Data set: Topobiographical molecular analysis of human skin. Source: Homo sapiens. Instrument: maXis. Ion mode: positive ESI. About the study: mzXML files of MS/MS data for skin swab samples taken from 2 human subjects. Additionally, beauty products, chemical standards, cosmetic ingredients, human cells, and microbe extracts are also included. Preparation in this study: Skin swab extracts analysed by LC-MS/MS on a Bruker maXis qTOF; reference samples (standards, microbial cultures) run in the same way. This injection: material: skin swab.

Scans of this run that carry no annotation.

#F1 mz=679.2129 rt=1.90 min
M/Z;Intensity
245.1861;6
261.1047;7
283.1262;7
285.1571;8
292.0709;7
325.0979;7
337.1009;60
338.1065;36
365.1331;100
366.1360;19

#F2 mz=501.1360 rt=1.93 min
M/Z;Intensity
177.0829;64
185.0763;62
188.0717;62
221.1709;67
261.1085;98
297.1501;100
423.1916;60
430.1854;60
443.2477;60
498.7765;60

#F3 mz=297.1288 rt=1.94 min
M/Z;Intensity
105.0317;31
120.0776;36
124.0482;19
169.0588;31
175.1199;16
177.0889;100
240.0765;17
257.2441;92
275.2582;22
279.1298;35

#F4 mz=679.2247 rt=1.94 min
M/Z;Intensity
331.2134;9
337.1044;53
338.1031;31
339.1020;9
365.1341;100
366.1378;37
417.1236;6
435.1231;7
541.1844;7
675.3000;9

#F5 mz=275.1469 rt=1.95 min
M/Z;Intensity
101.0702;18
111.0797;70
128.1056;23
129.0639;51
130.0482;53
147.0751;84
239.1362;22
240.1206;17
257.1482;100
257.2422;27

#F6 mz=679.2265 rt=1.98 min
M/Z;Intensity
227.0339;6
291.0829;9
317.0363;7
321.1168;7
337.1039;79
338.1075;26
365.1345;100
366.1375;28
384.1799;6
490.1164;6

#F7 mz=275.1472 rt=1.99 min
M/Z;Intensity
111.0788;69
129.0640;63
130.0479;48
147.0756;100
211.1385;21
239.1369;24
240.1204;32
257.1475;65
257.2449;30
258.1472;12

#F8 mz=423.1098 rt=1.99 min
M/Z;Intensity
123.0433;31
139.0365;49
139.0625;8
183.1043;8
207.1116;9
273.0743;12
276.1147;8
290.0728;8
291.0834;100
292.0871;12

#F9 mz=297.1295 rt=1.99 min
M/Z;Intensity
103.0732;17
105.0323;68
106.0344;24
177.0891;88
178.0887;25
239.2338;31
257.2452;100
258.2471;23
275.2615;36
285.0092;19

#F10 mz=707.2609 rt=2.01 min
M/Z;Intensity
127.0351;5
139.0367;5
147.0419;5
157.0650;5
216.9509;5
291.0792;5
365.1348;100
365.2690;5
366.1369;19
367.1404;13

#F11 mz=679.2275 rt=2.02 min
M/Z;Intensity
149.0667;5
163.0724;8
177.0879;7
187.0612;5
337.1028;80
337.1515;6
338.1059;16
365.1344;100
366.1396;31
367.1365;7

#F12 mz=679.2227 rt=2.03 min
M/Z;Intensity
163.0766;6
178.0842;3
337.1028;66
338.1059;20
339.1086;4
343.1358;3
365.1342;100
366.1356;25
367.1443;6
611.0084;3

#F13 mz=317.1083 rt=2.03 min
M/Z;Intensity
105.0317;31
124.0458;8
149.0571;100
171.0979;98
172.1023;11
177.0894;71
178.0939;22
209.0770;10
281.0985;9
299.1279;11

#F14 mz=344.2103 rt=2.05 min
M/Z;Intensity
105.0320;37
106.0354;9
133.0818;9
153.0512;9
154.0618;9
163.0739;100
164.0772;12
185.0793;21
193.0485;8
327.2040;14

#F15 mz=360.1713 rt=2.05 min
M/Z;Intensity
105.0326;26
163.0740;100
164.0789;8
171.0983;4
181.0505;6
321.1051;4
328.6744;4
343.1075;4
343.1501;21
344.1557;3

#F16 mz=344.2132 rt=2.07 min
M/Z;Intensity
105.0321;40
110.0346;8
133.0814;8
153.0524;9
163.0739;100
164.0771;13
177.1127;8
185.0798;17
193.0479;7
328.1975;8

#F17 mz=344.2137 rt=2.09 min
M/Z;Intensity
105.0324;32
123.0437;6
125.0587;7
139.0368;8
153.0493;6
163.0740;100
164.0762;10
185.0795;28
193.0507;5
327.1998;7

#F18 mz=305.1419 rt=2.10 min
M/Z;Intensity
94.0373;17
122.0361;36
129.0966;32
137.0590;100
138.0610;23
152.1460;17
186.0702;17
200.0514;16
250.0666;15
285.2749;21

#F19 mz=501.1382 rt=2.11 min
M/Z;Intensity
110.0725;69
137.0653;69
209.0746;69
217.0829;74
229.0995;71
261.1016;100
393.1437;80
398.4120;80
409.2269;71
483.2960;71

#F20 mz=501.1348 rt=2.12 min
M/Z;Intensity
137.0577;100
197.1041;49
212.1057;53
213.0855;47
259.1135;45
261.1043;75
310.1323;47
330.0599;45
348.0997;47
351.0959;49

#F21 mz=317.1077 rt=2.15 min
M/Z;Intensity
105.0320;45
149.0576;100
150.0621;26
171.0986;36
177.0891;72
178.0937;11
194.0552;16
197.0801;17
209.0784;15
281.1000;15

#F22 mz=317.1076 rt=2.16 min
M/Z;Intensity
105.0325;77
149.0583;73
150.0588;28
171.0970;24
177.0893;100
197.0784;16
209.0804;15
221.0783;16
227.0878;17
281.0994;22

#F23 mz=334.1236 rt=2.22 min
M/Z;Intensity
105.0318;20
137.0548;7
149.0579;100
150.0628;8
158.0834;4
167.0677;11
188.0690;9
189.0729;5
205.0919;6
304.1271;5

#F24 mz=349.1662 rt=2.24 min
M/Z;Intensity
99.0474;15
110.0353;20
125.0603;19
151.0950;26
153.0527;29
185.0795;100
186.0818;20
194.1093;13
207.0658;14
304.0837;16

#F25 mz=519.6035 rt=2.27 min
M/Z;Intensity
97.0298;65
129.1040;88
137.0607;63
186.1230;93
226.1123;65
279.1195;81
285.1588;77
337.1009;100
356.2220;72
454.4220;74

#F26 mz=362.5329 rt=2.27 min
M/Z;Intensity
105.0330;36
106.0370;17
143.1166;7
163.0734;100
164.0781;36
171.1127;9
217.0831;6
321.1068;6
343.1534;13
344.1533;7

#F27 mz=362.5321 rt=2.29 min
M/Z;Intensity
105.0324;23
106.0347;3
143.1197;7
163.0737;100
164.0775;20
165.0779;6
171.1088;5
186.1235;3
343.1527;11
345.1596;5

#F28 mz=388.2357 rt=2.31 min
M/Z;Intensity
133.0849;56
149.0915;13
161.0644;9
177.1089;22
189.1229;21
207.1360;56
208.1397;21
254.1471;15
327.2030;11
371.2251;100

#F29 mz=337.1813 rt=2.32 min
M/Z;Intensity
129.0667;76
145.0574;67
145.0981;82
158.1908;85
237.0423;73
265.0418;88
277.0669;76
313.1118;70
325.1873;73
337.1859;100

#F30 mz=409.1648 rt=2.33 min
M/Z;Intensity
124.0382;56
127.0396;58
137.0302;56
145.0502;63
179.0378;63
182.1209;58
217.0851;100
259.0173;56
293.1963;65
407.1867;65

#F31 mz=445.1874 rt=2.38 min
M/Z;Intensity
121.0614;6
123.0791;6
144.0965;7
159.0785;7
175.0718;13
217.1205;10
247.1302;33
261.1080;7
265.1418;100
266.1430;24

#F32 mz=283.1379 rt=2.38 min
M/Z;Intensity
159.0774;39
176.0841;41
178.0948;59
187.0559;44
187.0985;41
189.0872;51
221.1235;48
227.1987;39
236.0670;46
281.1317;100

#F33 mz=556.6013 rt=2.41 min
M/Z;Intensity
129.1018;80
147.0419;49
186.1199;67
215.1376;59
261.1047;95
347.1449;64
365.1317;100
475.7404;56
480.2167;56
541.6600;51

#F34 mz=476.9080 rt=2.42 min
M/Z;Intensity
129.1010;39
132.0927;28
143.1163;100
171.1105;32
186.1206;34
197.1011;30
245.0731;94
261.1141;35
299.1723;32
475.2477;30

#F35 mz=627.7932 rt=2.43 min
M/Z;Intensity
149.0597;33
221.0759;37
229.1227;38
283.1483;100
333.6755;37
352.1647;60
365.1338;52
411.7049;35
480.2208;54
579.2888;52

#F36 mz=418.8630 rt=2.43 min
M/Z;Intensity
101.0705;56
106.0485;47
110.0715;49
221.0738;86
221.1131;37
253.0916;81
384.2045;59
412.8762;83
413.2102;100
417.2772;37

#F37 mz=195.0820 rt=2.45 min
M/Z;Intensity
90.0324;11
105.0324;100
109.0610;10
123.0404;20
124.0482;10
124.1145;11
146.0408;11
153.0571;11
167.1281;12
177.0536;11

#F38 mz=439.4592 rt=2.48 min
M/Z;Intensity
106.0475;18
110.0696;18
253.0921;30
430.4667;31
430.7266;22
430.9741;20
434.9741;27
435.2265;49
435.4765;25
437.2347;100

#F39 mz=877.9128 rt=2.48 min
M/Z;Intensity
271.1652;59
298.1454;59
316.1518;86
334.1637;59
585.5715;59
585.9805;61
702.8646;100
759.4193;82
827.2171;70
869.4471;80

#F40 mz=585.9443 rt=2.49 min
M/Z;Intensity
129.1006;100
186.1192;44
195.0702;50
252.1205;56
267.1540;61
268.1582;51
325.1567;57
353.1924;77
559.3025;50
577.2670;53

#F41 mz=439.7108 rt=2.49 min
M/Z;Intensity
129.1008;19
277.1133;10
418.9646;6
430.4808;6
430.7189;12
434.9733;11
435.2719;7
435.4733;16
437.2337;100
438.1899;8

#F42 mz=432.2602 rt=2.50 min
M/Z;Intensity
112.0440;9
130.1554;9
133.0838;24
177.1103;31
221.1317;21
240.1717;9
371.2249;27
415.2497;100
416.2522;26
417.2595;10

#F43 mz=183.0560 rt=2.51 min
M/Z;Intensity
95.0486;35
113.9629;11
123.0424;100
124.0474;17
137.1024;13
140.0438;42
141.0464;12
141.9557;16
155.0700;79
159.9658;16

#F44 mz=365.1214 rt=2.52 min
M/Z;Intensity
105.0702;12
107.0830;12
123.0447;23
125.0953;13
177.0905;12
243.1004;21
284.1236;13
321.1119;23
327.2160;13
363.1958;100

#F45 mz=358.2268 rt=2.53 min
M/Z;Intensity
103.0764;5
105.0316;47
143.1173;12
147.0964;6
163.0731;100
164.0775;10
171.1149;8
177.1083;9
221.1419;5
341.2193;8

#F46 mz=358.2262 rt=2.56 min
M/Z;Intensity
105.0323;29
138.0633;4
141.0885;4
163.0733;100
164.0765;5
177.1067;4
200.1351;5
281.0771;3
341.2162;12
342.2165;7

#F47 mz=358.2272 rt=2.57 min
M/Z;Intensity
103.0737;8
105.0328;28
133.0838;10
147.1010;12
163.0743;100
164.0770;7
235.1590;6
242.1013;5
253.1621;6
341.2154;21

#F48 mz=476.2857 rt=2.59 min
M/Z;Intensity
133.0834;30
146.0720;9
177.1106;34
178.1131;12
265.1624;26
371.2238;11
459.2794;100
460.2837;25
461.2864;10
472.4305;9

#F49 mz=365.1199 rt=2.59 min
M/Z;Intensity
137.0931;17
164.0795;29
189.1609;18
218.1621;18
234.1286;19
254.0688;19
292.1182;20
294.1469;19
342.1861;19
363.1962;100

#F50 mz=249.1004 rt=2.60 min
M/Z;Intensity
115.0534;62
128.0598;35
129.0672;42
141.0665;46
155.0637;45
159.0771;78
187.0754;100
204.0745;37
215.1246;37
231.0987;70

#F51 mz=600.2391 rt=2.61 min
M/Z;Intensity
157.0614;6
159.0805;7
187.0732;9
204.0763;7
233.1147;7
249.1101;100
250.1125;20
267.1213;43
268.1258;15
365.1325;11

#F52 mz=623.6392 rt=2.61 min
M/Z;Intensity
129.0978;57
215.1368;60
282.1716;48
284.1605;36
311.1494;40
321.1079;35
325.1621;38
337.0997;47
365.1342;100
591.3151;37

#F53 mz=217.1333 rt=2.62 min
M/Z;Intensity
111.0426;33
112.0449;9
125.0943;7
155.0687;64
156.0714;10
173.0790;100
174.0831;11
187.0733;6
189.0917;9
199.0972;20

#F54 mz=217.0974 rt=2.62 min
M/Z;Intensity
101.0594;4
111.0427;27
127.0731;3
129.0523;3
155.0683;52
156.0718;5
173.0794;100
174.0819;8
189.0900;2
199.0946;10

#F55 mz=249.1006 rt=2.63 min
M/Z;Intensity
115.0526;81
128.0588;100
133.0627;47
139.0413;39
141.0672;39
144.0549;52
159.0779;53
187.0750;65
204.0775;41
221.1141;52

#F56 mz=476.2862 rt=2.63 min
M/Z;Intensity
133.0845;18
177.1077;30
221.1364;16
261.1073;18
262.1085;14
279.1339;22
297.1471;20
366.1294;13
459.2781;100
460.2810;28

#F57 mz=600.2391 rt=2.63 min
M/Z;Intensity
171.0784;9
187.0756;15
189.0887;10
231.0993;10
249.1100;100
250.1140;28
251.1257;12
267.1198;85
268.1210;12
365.1375;8

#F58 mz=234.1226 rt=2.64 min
M/Z;Intensity
111.0428;8
129.0520;3
155.0682;14
173.0789;28
174.0815;2
199.0960;8
200.1019;2
217.1063;100
218.1082;14
219.1018;3

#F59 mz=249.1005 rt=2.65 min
M/Z;Intensity
115.0534;100
116.0606;29
128.0601;30
129.0674;45
142.0737;36
157.0633;37
159.0787;54
187.0739;43
217.0827;35
231.0986;30

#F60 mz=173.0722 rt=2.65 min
M/Z;Intensity
93.0296;14
97.0649;18
101.0612;23
111.0423;100
115.0534;19
143.1066;30
146.0696;15
155.0683;86
155.1091;15
164.0656;16

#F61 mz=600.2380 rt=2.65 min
M/Z;Intensity
187.0734;9
189.0910;8
204.0740;8
231.1005;4
249.1104;100
250.1140;17
251.1233;7
267.1210;53
268.1232;9
365.1312;7

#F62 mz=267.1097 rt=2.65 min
M/Z;Intensity
115.0519;10
128.0595;10
129.0687;7
187.0719;6
189.0870;6
204.0758;6
219.0982;10
231.0987;6
249.1109;100
250.1142;14

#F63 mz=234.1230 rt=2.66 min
M/Z;Intensity
111.0427;10
129.0528;3
155.0687;16
173.0798;39
174.0838;5
186.0673;2
199.0965;5
217.1060;100
218.1083;12
219.1012;4

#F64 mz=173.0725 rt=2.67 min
M/Z;Intensity
105.0315;36
111.0418;63
121.0898;19
127.0740;25
128.0590;19
129.0503;26
151.0687;20
155.0693;100
156.0722;32
156.1023;21

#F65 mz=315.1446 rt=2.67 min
M/Z;Intensity
105.0317;21
116.0561;9
120.0798;11
149.0581;100
150.0615;11
177.0898;27
211.0760;13
237.0856;10
279.1358;46
299.1531;11

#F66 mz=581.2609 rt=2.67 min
M/Z;Intensity
181.0527;5
187.0703;6
239.0875;7
243.0983;5
249.1104;15
267.1228;9
365.1352;100
366.1387;22
417.1476;8
418.1564;5

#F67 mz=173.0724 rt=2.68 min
M/Z;Intensity
101.0581;21
109.8973;9
111.0427;76
113.0628;10
127.0751;17
137.0606;10
149.0475;11
153.1285;9
155.0685;100
156.0741;10

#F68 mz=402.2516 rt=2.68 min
M/Z;Intensity
103.0747;19
123.0426;12
133.0812;24
147.0979;40
163.0704;15
296.0563;11
341.2138;11
385.2409;100
386.2435;16
393.6524;11

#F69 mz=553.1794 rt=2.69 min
M/Z;Intensity
153.0585;6
177.0510;6
237.1129;6
239.0888;13
329.1215;7
337.1035;100
338.1041;29
339.1127;6
381.0959;6
425.2060;6

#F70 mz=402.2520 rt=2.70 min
M/Z;Intensity
103.0740;23
113.0678;12
133.0848;41
147.0997;36
163.0767;14
177.1102;17
221.1344;16
233.0839;10
385.2399;100
386.2465;21

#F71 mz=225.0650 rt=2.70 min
M/Z;Intensity
119.0478;7
121.0286;6
139.1142;6
147.0424;13
175.0381;36
176.0429;5
192.0396;16
207.0633;100
208.0650;18
209.1525;6

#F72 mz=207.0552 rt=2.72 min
M/Z;Intensity
119.0481;32
147.0428;89
149.1299;13
157.0388;13
161.0619;15
175.0370;100
176.0403;19
179.0704;20
192.0383;29
193.0432;15

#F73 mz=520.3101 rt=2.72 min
M/Z;Intensity
124.0369;8
133.0855;18
177.1118;12
221.1349;8
281.1388;9
309.1889;8
337.0939;12
371.2236;9
503.3047;100
504.3058;23

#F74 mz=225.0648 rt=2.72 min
M/Z;Intensity
119.0487;13
135.0442;6
147.0412;20
175.0376;43
176.0384;11
179.1070;5
192.0382;16
207.0638;100
208.0661;17
209.1505;12

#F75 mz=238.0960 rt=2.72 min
M/Z;Intensity
93.0692;5
103.0519;14
105.0340;8
120.0790;100
121.0832;13
163.0721;10
164.0764;6
166.0854;13
192.0995;48
193.1024;10

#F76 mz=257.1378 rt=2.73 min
M/Z;Intensity
102.0738;4
105.0328;4
111.0792;100
112.0818;9
128.1062;4
129.0643;39
130.0504;7
130.0701;4
147.0762;14
163.0732;10

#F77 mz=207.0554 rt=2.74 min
M/Z;Intensity
103.0544;10
118.0387;10
119.0463;40
125.9820;10
131.0438;10
147.0429;68
175.0374;100
176.0418;19
179.0692;12
192.0386;24

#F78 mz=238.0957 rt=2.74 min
M/Z;Intensity
93.0662;6
103.0522;14
120.0793;100
121.0840;16
163.0749;11
166.0842;21
167.0871;8
192.1000;43
193.1035;16
221.1145;7

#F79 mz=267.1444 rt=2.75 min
M/Z;Intensity
99.0464;29
100.0472;25
191.1088;36
207.0639;61
225.0721;52
247.1449;42
249.1069;100
251.1599;37
265.1042;57
265.1423;69

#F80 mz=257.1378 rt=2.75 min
M/Z;Intensity
101.0711;5
111.0792;100
112.0822;17
117.0898;5
129.0648;53
130.0488;6
147.0758;17
163.0752;13
207.1008;6
240.1207;5

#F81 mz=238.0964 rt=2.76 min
M/Z;Intensity
91.0538;11
103.0529;17
105.0305;24
120.0785;100
130.0489;11
163.0763;43
166.0860;16
167.0897;17
192.0991;76
193.0984;18

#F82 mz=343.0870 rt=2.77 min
M/Z;Intensity
105.0329;24
127.0368;5
163.0743;100
164.0758;7
181.0483;96
182.0515;13
199.0586;16
297.1912;10
325.0900;17
326.0957;5

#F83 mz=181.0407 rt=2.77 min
M/Z;Intensity
107.0131;35
113.9643;29
117.0698;30
121.1007;30
125.0567;49
153.0527;100
154.0598;29
155.0484;46
161.0897;30
171.0661;39

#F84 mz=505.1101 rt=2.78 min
M/Z;Intensity
177.1620;100
181.0456;50
213.0070;39
213.1814;44
261.1033;47
265.1344;40
267.1539;46
311.1224;44
432.0950;75
486.2679;47

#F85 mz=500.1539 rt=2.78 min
M/Z;Intensity
151.0375;9
153.0537;13
155.0682;7
181.0481;100
182.0508;9
199.0571;17
261.1079;7
325.0927;18
343.1002;29
344.0999;13

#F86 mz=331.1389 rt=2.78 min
M/Z;Intensity
105.0325;27
137.0590;10
149.0574;100
150.0613;22
151.0739;19
189.0894;19
237.0827;11
255.0976;17
287.1253;21
288.1247;10

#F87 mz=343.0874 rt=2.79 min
M/Z;Intensity
97.0263;5
105.0319;24
155.0687;6
163.0744;40
164.0776;8
181.0484;100
182.0512;13
199.0580;9
325.0900;18
326.0948;7

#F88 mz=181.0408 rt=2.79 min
M/Z;Intensity
95.0104;29
97.9678;33
110.0353;60
123.0036;41
141.9560;39
145.1100;33
153.0534;100
155.1071;53
171.0660;83
179.1043;43

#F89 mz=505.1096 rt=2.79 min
M/Z;Intensity
122.1092;32
181.0488;100
183.0533;34
185.0219;38
244.1720;35
265.1362;39
352.0685;41
372.1979;35
502.1158;49
503.1315;32

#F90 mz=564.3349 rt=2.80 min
M/Z;Intensity
133.0857;25
219.1248;13
265.1441;14
269.1356;12
283.1535;13
309.1867;14
337.1064;15
503.3230;22
547.3306;100
548.3377;34

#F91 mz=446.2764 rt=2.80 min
M/Z;Intensity
103.0737;24
133.0835;29
147.0986;29
177.1099;36
181.0474;14
209.1413;14
221.1329;14
341.2139;17
429.2681;100
430.2725;32

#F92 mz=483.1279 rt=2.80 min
M/Z;Intensity
140.0453;6
153.0530;10
181.0482;100
182.0507;15
199.0577;11
207.0634;8
231.0638;12
325.0865;15
343.1002;12
344.1030;6

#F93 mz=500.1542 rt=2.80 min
M/Z;Intensity
123.0447;5
135.0799;6
153.0522;8
181.0481;100
182.0516;7
199.0589;16
209.1522;12
325.0929;10
343.0996;36
344.1034;10

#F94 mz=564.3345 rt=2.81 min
M/Z;Intensity
133.0851;20
177.1099;33
221.1385;19
251.1272;12
309.1862;19
365.1374;13
503.3013;12
547.3288;100
548.3294;35
549.3260;14

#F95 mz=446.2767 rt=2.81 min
M/Z;Intensity
103.0745;14
133.0841;19
147.0975;17
151.0345;11
177.1095;35
191.1294;22
302.1039;9
351.0844;10
429.2666;100
430.2723;18

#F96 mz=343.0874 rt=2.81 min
M/Z;Intensity
105.0322;37
127.0351;7
137.0558;5
155.0673;5
163.0740;100
164.0772;21
181.0478;45
182.0536;8
325.0923;10
341.1942;8

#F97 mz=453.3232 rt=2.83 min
M/Z;Intensity
100.1068;48
123.0491;36
167.0701;35
182.1477;55
229.0422;38
233.0766;34
239.0848;100
422.1487;35
435.3237;68
451.0202;38

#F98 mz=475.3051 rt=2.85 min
M/Z;Intensity
99.0415;46
137.0582;50
141.0507;46
141.0672;44
163.1308;100
173.0474;44
247.0807;46
261.1077;71
262.1432;46
307.0935;52

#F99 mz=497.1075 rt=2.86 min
M/Z;Intensity
140.0455;8
153.0511;10
181.0481;100
182.0506;10
199.0568;30
325.0884;10
337.1036;41
338.1057;8
343.1023;18
344.0970;8

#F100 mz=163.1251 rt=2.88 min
M/Z;Intensity
89.0567;29
90.0590;8
101.0951;40
105.0324;74
106.0354;17
107.0690;100
108.0730;17
119.0031;11
128.0580;12
145.0136;13
